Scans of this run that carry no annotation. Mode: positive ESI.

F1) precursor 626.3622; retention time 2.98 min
619.4944 999
339.2515 111
554.2579 103
531.2744 37
559.4064 31

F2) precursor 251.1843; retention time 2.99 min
149.0227 999
59.0508 211
251.1819 193
121.0273 110
59.0607 99
205.0783 52
117.0903 47
121.0351 36

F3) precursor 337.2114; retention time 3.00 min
59.0625 999
284.2952 275
151.0278 140
150.0273 112
337.2149 89
149.0234 80

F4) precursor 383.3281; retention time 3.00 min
383.3306 999
284.2919 435
366.2625 385
301.1406 327
337.2173 148
279.0967 89
149.0247 86
366.2097 74
211.1499 52
59.0606 45

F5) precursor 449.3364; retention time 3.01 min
149.0224 999
383.3336 213
59.0617 186
391.2866 179
167.0330 120
449.3398 91
301.1412 83
279.1598 72
284.2954 47
337.2142 45

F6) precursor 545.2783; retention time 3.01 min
531.2760 999
435.1674 277
229.0029 100
545.2828 100
397.2018 91
263.1295 89
119.0852 83
411.1820 72
183.0411 64
133.0640 58

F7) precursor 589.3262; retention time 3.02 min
553.2574 999
589.3287 588
59.0622 418
531.2734 332
435.1732 126
229.0061 46
545.4130 43
419.1831 41
545.2758 36

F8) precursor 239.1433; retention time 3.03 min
239.1399 999
163.0730 567
127.0513 484
84.0823 333
105.0367 207
197.0839 170
60.0636 94
128.0293 91
59.0614 31
59.0517 31

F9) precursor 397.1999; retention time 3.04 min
338.2130 999
305.2444 974
397.1964 867
338.2309 819
119.0863 427
321.1931 345
338.2718 332
239.1416 301
279.1604 281
149.0267 264

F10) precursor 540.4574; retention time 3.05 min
338.2136 999
505.4210 865
523.4244 765
540.4573 654
251.2018 645
305.2397 482
397.2645 476
487.4115 455
237.1892 397
397.1939 397

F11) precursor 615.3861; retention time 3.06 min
615.3896 999
552.4034 852
318.2729 477
317.2719 467
299.2584 460
580.5030 458
598.5145 409
300.2611 380
282.2513 363
184.0742 338

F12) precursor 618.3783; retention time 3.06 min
615.3934 999
615.4575 517
580.5004 422
552.4020 351
317.2713 334
318.2730 322
300.2600 292
598.5165 282
299.2580 241
281.2500 226

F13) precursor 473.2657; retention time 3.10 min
327.2881 999
345.2979 536
473.2611 487
456.4077 424
440.2930 412
412.2906 337
59.0620 264
395.2707 220
253.2523 185
440.3311 138

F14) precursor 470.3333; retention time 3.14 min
367.2810 999
470.3286 159
449.3773 127
342.2367 91
384.3246 83
453.3044 81
466.4240 76
396.2582 76
382.2610 74
396.2294 60

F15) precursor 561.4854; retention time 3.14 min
367.2791 999
561.4858 364
470.3329 298
470.2698 213
453.3082 154
396.2722 115
341.2307 82
382.2560 80
384.2969 76
453.3896 76

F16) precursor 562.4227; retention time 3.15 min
367.2822 999
562.4184 703
470.3361 356
453.3875 127
466.3505 109
525.4679 104
466.4055 100
435.3871 97
470.2705 96
470.4221 93

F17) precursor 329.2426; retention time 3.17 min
301.1417 999
327.2883 781
329.2440 765
327.0724 36

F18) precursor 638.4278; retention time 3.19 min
602.3560 999
638.4227 367
59.0624 206
627.4376 148
413.2673 79
602.4907 58
301.1417 40

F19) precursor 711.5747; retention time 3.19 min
367.2823 999
602.3577 134
711.5762 118
638.4291 70
638.3112 40
655.5638 34

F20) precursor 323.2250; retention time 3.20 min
302.1446 999
323.2247 303
302.3033 204
302.1828 38
285.2610 35
209.1075 30

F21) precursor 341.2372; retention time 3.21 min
341.2352 999
302.1457 359
323.2306 87
302.3066 82
323.1500 37
285.2908 24
323.1852 21
243.1268 15
302.1846 13
281.2508 13

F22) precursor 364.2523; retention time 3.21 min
341.2366 999
359.2454 364
302.1457 272
329.2957 190
323.2263 148
347.3081 128
341.0927 92
302.3071 48
364.2530 47
151.0956 41

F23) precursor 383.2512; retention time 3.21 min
341.2351 999
359.2434 352
383.2525 177
323.2231 124
302.1425 103
329.2967 93
347.3104 68
301.1397 46

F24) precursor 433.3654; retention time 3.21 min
341.2352 999
383.3282 459
359.2477 361
433.3618 210
383.2583 197
329.2917 76
347.3098 70
323.2212 69
302.1467 65
301.1413 49

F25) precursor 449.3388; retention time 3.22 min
59.0627 999
341.2381 926
449.3416 527
383.3289 417
433.3636 389
359.2478 360
367.2829 303
383.2557 220
389.2691 112
323.2233 86

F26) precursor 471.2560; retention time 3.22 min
471.2533 999
341.2389 539
449.3398 347
367.2811 255
383.3257 254
433.3639 229
359.2468 208
449.3696 149
449.2920 94
383.2562 76

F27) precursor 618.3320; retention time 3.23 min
618.3304 999
599.4628 856
545.3803 263
219.1735 141
220.1769 138
599.3938 62
221.1798 53

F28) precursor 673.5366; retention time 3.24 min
619.4904 999
329.2420 188
667.5170 153
607.4974 141
619.3336 139
341.2365 132
618.3279 114
599.4651 69
359.2449 63
339.2485 62

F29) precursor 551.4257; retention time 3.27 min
551.4269 999
533.4579 166
327.2899 146
345.1888 92
328.0814 72
515.4433 58
345.2198 47
497.4370 32
345.2943 30
253.2497 25

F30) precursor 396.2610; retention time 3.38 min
149.0237 999
396.2615 299
371.3229 213
259.1910 134
101.0590 98
279.1541 97
147.0665 63
303.1813 61
241.1869 58
59.0552 57

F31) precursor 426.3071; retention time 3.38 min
396.2585 999
409.2941 895
371.3085 749
101.0587 516
149.0207 393
87.0407 263
409.2684 163
172.0402 106
371.2903 103
159.1009 101

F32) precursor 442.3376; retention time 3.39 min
426.3245 999
442.3384 581
425.3077 496
59.0521 217
175.1302 201
396.2668 171
396.2486 129
409.2742 121
233.1703 121
409.2974 108

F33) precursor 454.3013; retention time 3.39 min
413.2639 999
425.3110 518
442.3395 440
454.3013 349
426.3199 269
409.2768 142
175.1323 112
442.2622 106
101.0596 86
442.3703 75

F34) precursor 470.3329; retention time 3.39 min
413.2653 999
425.3152 388
426.3230 366
454.3061 337
470.3376 275
442.3326 255
409.2780 225
426.2662 171
458.3342 140
453.3087 107

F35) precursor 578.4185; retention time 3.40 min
413.2645 999
578.4124 949
505.4253 859
560.4714 439
522.3613 431
522.4553 393
522.4271 361
454.3007 350
469.4030 303
470.3357 285

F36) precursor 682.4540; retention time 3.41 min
682.4559 999
578.4172 992
560.4783 363
413.2592 320
505.4178 279
59.0632 276
578.4772 206
578.5049 192
522.3669 185
505.4443 148

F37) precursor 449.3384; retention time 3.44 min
59.0624 999
413.2662 982
449.3388 367
429.2455 66
371.3138 51
301.1408 47

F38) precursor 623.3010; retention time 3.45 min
413.2661 999
478.3905 790
449.3364 513
59.0622 175
363.1793 147
475.2965 147
419.2396 123
492.3981 109
492.3409 87
492.3791 82

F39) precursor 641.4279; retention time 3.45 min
413.2667 999
478.3900 713
623.2994 614
449.3346 605
219.1733 248
641.4308 167
623.4284 156
363.1765 128
492.4116 115
475.2984 96

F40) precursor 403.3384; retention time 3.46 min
385.3326 999
125.1053 163
59.0631 137
175.1492 33
173.1207 33
123.0779 31
386.3305 31

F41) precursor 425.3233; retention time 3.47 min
425.3218 999
385.3337 551
403.2296 357
403.3414 140
403.3942 65
403.3174 57
403.3703 54
386.3375 47
239.1453 46
240.1563 41

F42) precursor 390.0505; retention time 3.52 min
261.1220 999
373.3327 264
149.0247 260
196.0154 248
158.0132 223
223.1966 212
176.9988 202
178.0099 183
330.2487 138
131.0768 122

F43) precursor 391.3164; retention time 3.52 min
149.0232 999
167.0339 173
279.1601 95
71.0871 37

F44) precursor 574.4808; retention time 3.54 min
279.1592 999
574.4753 666
149.0225 660
557.4585 593
205.0854 341
391.2840 337
436.3427 182
277.2158 167
279.2343 154
539.4477 97

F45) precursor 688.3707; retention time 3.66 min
538.4225 999
645.4988 729
184.0718 320
688.3713 91
383.3324 89
149.0225 51
393.2897 46
392.2934 39
671.3509 39
298.3123 37

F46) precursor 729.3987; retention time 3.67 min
538.4252 999
645.4993 866
729.3984 605
688.5204 296
688.3704 175
184.0726 159
671.3427 116
551.2818 90
391.2808 83
392.2908 77

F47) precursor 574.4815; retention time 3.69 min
413.2669 999
279.1592 560
149.0230 330
557.4566 252
574.4823 247
205.0859 221
492.4052 160
475.2949 104
363.1761 88
279.2316 68

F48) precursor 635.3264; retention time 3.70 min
635.3230 999
279.1600 361
413.2664 337
574.4800 274
557.4590 217
579.2634 164
205.0858 125
523.2040 121
149.0228 100
219.1729 60

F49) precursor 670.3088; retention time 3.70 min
653.2831 999
635.3264 648
670.3142 218
597.2229 204
579.2645 143
523.2018 118
413.2666 107
541.1582 93
557.4608 88
279.1594 80

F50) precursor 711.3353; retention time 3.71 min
653.2811 999
635.3286 245
597.2187 211
711.3356 187
670.3099 157
541.1593 90
579.2637 60
59.0623 42
523.2014 37

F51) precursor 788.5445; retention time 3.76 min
788.5453 999
564.4387 368
184.0724 181
693.3839 156
693.4611 71
415.2733 59
414.2719 45
413.2654 28
302.1417 17
770.5360 16

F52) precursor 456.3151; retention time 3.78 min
456.3178 999
415.2663 842
395.2874 700
395.3826 666
127.0736 271
395.2175 270
439.3781 268
395.3218 267
395.2502 195
377.3734 191

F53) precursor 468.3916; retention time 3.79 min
283.1740 999
415.2739 737
456.3648 675
456.3180 526
451.3668 379
395.3851 353
456.2933 336
395.2993 306
133.0838 257
407.3511 212

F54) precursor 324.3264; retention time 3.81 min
324.3242 999
289.2112 259
115.0729 257
59.0515 255
149.0206 205
87.0448 157
101.0629 134
307.2155 123
115.0830 103
57.0407 95

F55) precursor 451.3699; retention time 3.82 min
338.3419 999
59.0618 759
338.2174 517
336.3273 403
324.3285 238
336.1335 168
256.2625 166
60.0645 158
319.3025 156
321.3188 99

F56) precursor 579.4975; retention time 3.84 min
301.1409 999
478.3901 707
579.4991 256
561.4886 145
494.3589 137
494.4006 38

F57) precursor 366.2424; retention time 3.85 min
88.1125 999
312.3276 147

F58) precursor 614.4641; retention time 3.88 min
559.4737 999
576.4948 687
614.4582 505
279.2318 442
541.4592 174
177.0896 138
512.3416 125
512.4114 110
429.2381 101
576.4109 90

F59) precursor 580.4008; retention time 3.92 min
413.2659 999
301.1388 315
302.1448 249
492.4021 221
563.3749 182
475.2974 142
119.0844 131
363.1718 122
184.0715 76
419.2380 74

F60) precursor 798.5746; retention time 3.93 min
391.2831 999
780.5505 725
798.5668 629
184.0718 240
149.0220 192
580.4292 140
413.2674 116
279.1590 83
167.0323 74
301.1407 73

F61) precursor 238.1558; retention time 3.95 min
238.1529 999
221.1415 863
59.0514 509
87.0450 245
196.1462 235
175.1313 154
84.0828 150
154.0945 132
155.0804 123
154.0619 109

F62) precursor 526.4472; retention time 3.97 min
526.4472 999
88.1124 476
337.2120 356
337.1275 93
279.0936 45
473.4351 41
327.1985 33
491.4510 30
337.2722 24
477.3897 24

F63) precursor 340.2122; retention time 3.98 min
338.3404 999
340.2137 277
128.0525 158
321.3148 126
303.3095 69
338.2420 31
256.2624 31
338.2176 30

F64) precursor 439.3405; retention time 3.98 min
338.3421 999
340.2114 553
321.3163 156
303.3055 87
340.3570 79
321.1913 56
361.3288 52
128.0519 49
337.2780 39
340.4035 32

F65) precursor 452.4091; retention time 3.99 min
338.3415 999
340.2139 532
417.3723 378
435.3773 313
321.3148 154
239.1488 113
303.3055 100
452.4033 88
439.3379 71
340.3463 71

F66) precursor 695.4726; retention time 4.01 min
590.4556 999
219.1739 531
695.4766 295
580.5389 187
678.4538 169
461.3313 54
439.3439 53
532.3849 39

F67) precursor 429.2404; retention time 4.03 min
429.2393 999
301.1418 485
325.3088 136
59.0638 34
307.3019 31
199.1718 31
307.2887 24
342.2970 22
149.1312 21
342.3572 21

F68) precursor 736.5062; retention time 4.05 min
559.4695 999
576.4985 589
279.2318 538
478.3895 190
541.4646 128
736.5034 95
523.4606 47
430.3876 37
447.3425 37

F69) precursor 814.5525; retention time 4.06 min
814.5601 999
559.4712 568
576.5004 499
279.2324 221
184.0722 213
736.5049 150
478.3916 136
541.4607 81
796.5528 71
736.5441 43

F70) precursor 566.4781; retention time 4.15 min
480.3854 999
566.4725 844
369.3517 737
420.3567 179
462.3718 125
88.1122 112
480.2757 97
480.2549 62
396.2578 53
293.2161 50

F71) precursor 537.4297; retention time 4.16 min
338.3436 999
371.3166 259
59.0627 182
241.1794 150
321.3185 129
147.0653 121
256.2653 112
259.1929 79
371.2134 78
191.1859 67

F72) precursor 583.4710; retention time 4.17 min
580.4344 999
583.4678 218
184.0722 101
338.3394 69
301.1405 60
302.1457 58
562.4203 48

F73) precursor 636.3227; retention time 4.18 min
580.4379 999
619.2949 654
583.4670 489
636.3258 95
302.1419 68
301.1415 57
338.3406 55
583.3931 47
562.4302 41
184.0727 40

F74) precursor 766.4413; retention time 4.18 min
619.2901 999
580.4338 546
583.4655 310
636.3315 130
589.2838 81
636.4325 80
301.1392 42
563.2325 34

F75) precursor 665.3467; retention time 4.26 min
430.3911 999
557.4491 204
665.3533 172
237.1618 90
297.2747 84
133.0638 81
119.0857 71
557.3301 63
557.3685 60
430.2395 47

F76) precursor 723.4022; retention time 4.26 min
430.3891 999
723.4038 999
665.3544 531
59.0626 210
665.4622 210
557.4507 170
237.1629 165
297.2845 80
557.3198 72
279.1213 54

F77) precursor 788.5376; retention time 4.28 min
750.4465 999
745.4920 450
788.5456 306
219.1742 122
413.2672 115
723.3975 83
728.4631 68
184.0717 59

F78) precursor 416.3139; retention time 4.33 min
416.3099 999
405.3004 944
135.0802 800
149.0209 687
405.3389 489
287.1672 462
193.1251 352
343.2297 338
191.1454 277
399.3573 195

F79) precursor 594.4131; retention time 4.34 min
577.3963 999
419.3210 996
119.0852 935
149.0218 834
594.4218 456
416.3187 410
559.4767 333
419.2412 274
416.2722 273
541.4733 231

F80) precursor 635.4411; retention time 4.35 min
635.4431 999
577.3903 640
594.4108 483
419.3171 445
594.4955 322
559.4760 251
541.4685 213
594.3777 204
59.0630 183
416.2809 147

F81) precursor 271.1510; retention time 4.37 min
271.1494 999
127.0924 290
59.0662 104
133.1035 94
119.0849 59
187.1408 37

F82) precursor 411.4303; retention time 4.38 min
312.3264 999
337.2216 287
354.2501 207
88.1125 167
354.3471 70
295.1871 46
175.1313 43
203.1277 40
309.2285 38

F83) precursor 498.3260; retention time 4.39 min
312.3272 999
498.3325 523
337.2257 312
354.2508 144
411.2829 143
411.3305 98
309.2350 95
411.4296 94
411.2342 64
354.3374 61

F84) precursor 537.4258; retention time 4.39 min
498.3306 999
312.3298 654
498.3663 333
411.2753 273
337.2182 256
498.4588 233
354.2532 193
59.0637 193
411.3932 179
498.4348 160

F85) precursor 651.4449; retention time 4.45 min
484.3447 999
198.0866 602
416.2521 562
184.0716 461
219.1737 445
324.3272 283
467.3253 247
382.2813 160
382.2474 160
185.0745 115

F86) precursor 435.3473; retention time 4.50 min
338.3441 999
360.3219 963
366.2621 480
435.3469 399
321.3143 137
418.1640 126
163.0755 122
417.3387 82
153.0514 80
125.0628 65

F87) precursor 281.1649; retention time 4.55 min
149.0226 999
151.0277 941
150.0258 763
207.0912 111
281.1656 102
206.0907 55
122.0305 54
123.0320 46
121.0278 42

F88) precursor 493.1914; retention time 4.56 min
417.1590 999
473.2201 333
493.1917 190
147.0198 146
361.0968 141
165.0306 132
228.9996 101
305.0334 85
147.1167 82
223.0508 55

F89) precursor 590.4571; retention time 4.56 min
417.1598 999
493.1903 359
590.4528 312
473.2231 305
361.0953 122
223.0507 100
165.0320 62
305.0337 61
229.0031 54
241.0621 49

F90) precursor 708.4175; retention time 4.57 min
621.3102 999
708.4128 240
638.3381 184
417.1610 97
590.4506 95
88.1124 47
377.0898 44
493.1924 42
473.2238 37

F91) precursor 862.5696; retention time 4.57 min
621.3107 999
708.4151 432
638.3329 179
862.5626 137
590.4559 95
417.1498 62
377.0915 40
473.2213 38
493.1877 33

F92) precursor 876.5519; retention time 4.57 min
621.3074 999
708.4160 363
862.5695 192
638.3396 189
876.5574 153
590.4554 110
417.1582 101
493.1882 35

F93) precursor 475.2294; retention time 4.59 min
417.1592 999
419.1648 165
301.1400 69
418.1619 56
229.0022 45
361.0969 34
147.1165 33

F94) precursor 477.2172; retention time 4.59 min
417.1587 999
335.1765 321
361.0961 211
279.1136 159
419.1646 125
271.2035 97
223.0505 87
305.0315 86
475.2259 72
215.1423 56

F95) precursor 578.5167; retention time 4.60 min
417.1599 999
335.1771 460
361.0941 353
279.1136 246
561.4885 198
271.2049 165
223.0505 142
305.0339 138
578.5176 105
215.1415 98

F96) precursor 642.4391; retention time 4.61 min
621.3124 999
509.1856 568
453.1227 219
565.2496 218
223.0510 180
279.1148 131
335.1768 78
625.4127 70
271.2061 64
433.1536 63

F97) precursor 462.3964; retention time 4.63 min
419.3170 999
149.0230 879
444.3806 366
427.2486 315
419.1647 299
293.1759 169
462.3976 160
275.1657 137
138.0904 101
419.2438 57

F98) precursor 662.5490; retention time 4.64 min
184.0727 999
185.0759 125

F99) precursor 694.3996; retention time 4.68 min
679.3669 999
694.4023 624
579.5352 142
74.0981 69

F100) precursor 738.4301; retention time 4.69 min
694.4006 999
679.3624 554
579.5375 258
694.5494 91
118.1235 82
621.3122 52

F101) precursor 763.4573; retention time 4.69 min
694.4030 999
143.1544 582
679.3693 537
738.4241 456
579.5355 237
143.1181 230
621.3126 104
721.3128 88
694.5462 42
738.5224 37

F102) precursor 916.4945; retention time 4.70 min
621.3115 999
638.3375 426
694.4039 131
565.2474 109
679.3661 75
738.4165 73
509.1874 68
763.4475 55
916.4927 55
579.5377 34

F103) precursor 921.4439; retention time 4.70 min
621.3119 999
643.2916 744
921.4478 485
638.3364 363
301.1408 157
565.2502 103
509.1867 60
694.3990 55
916.4943 50
738.4190 31

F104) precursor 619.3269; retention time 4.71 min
565.2488 999
509.1840 783
453.1216 213
223.0511 212
279.1135 120
397.0618 86
335.1751 59
271.2058 58
241.0629 45
215.1428 42

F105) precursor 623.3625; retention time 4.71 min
567.2538 999
511.1914 918
510.1887 459
565.2492 291
509.1860 261
566.2505 233
455.1277 196
454.1256 149
336.1801 138
223.0513 136

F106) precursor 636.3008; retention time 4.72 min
623.3176 999
511.1898 277
567.2521 181
510.1869 141
455.1285 84
223.0510 64
454.1243 61
224.0540 48
280.1161 40
566.2556 37

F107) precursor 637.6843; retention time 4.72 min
621.3099 999
565.2475 521
509.1843 520
453.1227 177
335.1775 166
279.1146 110
271.2058 99
223.0513 83
623.3199 60
622.9436 44

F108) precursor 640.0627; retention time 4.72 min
623.3169 999
567.2546 267
511.1917 254
510.1896 160
509.1859 146
622.3154 129
621.3140 93
566.2518 88
453.1227 77
455.1291 58

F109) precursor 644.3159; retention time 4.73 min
623.3168 999
511.1910 545
510.1880 316
567.2540 281
455.1271 179
454.1259 105
566.2492 83
223.0517 75
280.1185 64
279.1143 53

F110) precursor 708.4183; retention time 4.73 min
708.4138 999
644.2965 174
88.1125 146
706.1576 22
623.3119 8
706.3823 6

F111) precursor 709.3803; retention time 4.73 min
88.1126 999
89.1156 249
621.3106 100
707.1572 56
89.0713 40

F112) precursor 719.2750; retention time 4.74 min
709.4193 999
184.0725 153
708.4138 141
719.2747 116

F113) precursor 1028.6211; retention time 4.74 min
621.3083 999
638.3347 540
709.4188 360
695.5018 287
880.5145 242
1028.6193 179
719.5668 175
719.2772 70
565.2435 54
708.4186 38

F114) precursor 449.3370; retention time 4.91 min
413.2680 999
59.0626 962
449.3401 341
149.0234 292
419.3182 224
275.1664 66
391.2849 65
301.1449 55

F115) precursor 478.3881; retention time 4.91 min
88.1124 999
413.2670 628
449.3378 327
478.3903 236
419.3166 135
149.0230 63
391.2795 53
301.1392 43
59.0623 31

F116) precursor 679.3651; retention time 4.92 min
621.3134 999
679.3654 946
565.2505 219
509.1876 207
59.0627 115
638.3364 106
453.1225 54

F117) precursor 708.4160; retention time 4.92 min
679.3648 999
708.4162 723
621.3115 503
88.1131 181
565.2501 87
509.1864 75
638.3381 47

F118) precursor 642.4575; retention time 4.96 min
621.3109 999
625.4134 263
509.1892 204
565.2503 175
453.1245 65
621.4079 40

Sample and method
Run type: pooled QC
Method: QTOF positive mode
Title: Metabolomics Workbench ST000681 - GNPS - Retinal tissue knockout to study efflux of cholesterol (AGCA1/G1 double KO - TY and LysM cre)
